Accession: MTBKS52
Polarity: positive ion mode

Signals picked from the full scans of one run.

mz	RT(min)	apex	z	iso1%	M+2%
466.413	13.83	1.2e1	-	-	-
241.886	13.83	3.7e1	-	-	-
607.603	13.83	1.2e1	-	-	-
109.021	13.83	7.1e0	-	-	-
145.970	13.85	2.2e1	-	-	-
178.978	13.85	9.1e0	-	-	-
137.971	13.86	1.3e1	-	-	-
440.440	13.87	1.2e1	-	-	-
291.891	13.88	1.5e1	-	-	-
101.508	13.88	1.2e1	-	-	-
151.976	13.88	9.2e0	-	-	-
438.390	13.88	1.3e1	-	-	-
141.001	13.89	5.3e1	-	-	-
119.010	13.89	5.1e0	-	-	-
139.993	13.90	6.6e1	-	-	-
285.913	13.90	1.6e1	-	-	-
100.012	13.91	2.3e1	-	-	-
108.024	13.91	1.2e1	-	-	-
158.968	13.92	4.1e1	-	-	-
534.490	13.93	1.5e1	-	-	-
473.348	13.93	9.5e0	-	-	-
620.611	13.94	1.5e1	-	-	-
113.968	13.95	2.4e1	-	-	-
224.991	13.95	2.2e1	-	-	-
464.419	13.95	1.5e1	-	-	-
518.514	13.97	1.1e1	-	-	-
115.963	13.98	1.3e1	-	-	-
111.785	13.98	1.0e1	-	-	-
101.013	13.99	1.3e1	-	-	-
159.979	13.99	9.1e0	-	-	-
531.367	13.99	2.0e1	-	-	-
139.028	14.00	1.3e1	-	-	-
101.069	14.01	3.7e1	-	-	-
646.629	14.01	1.4e1	-	-	-
507.461	14.03	1.1e1	-	-	-
101.074	14.04	4.1e1	-	-	-
112.515	14.04	3.4e1	-	-	-
165.996	14.05	2.1e1	-	-	-
605.554	14.05	1.0e1	-	-	-
492.453	14.05	1.7e1	-	-	-
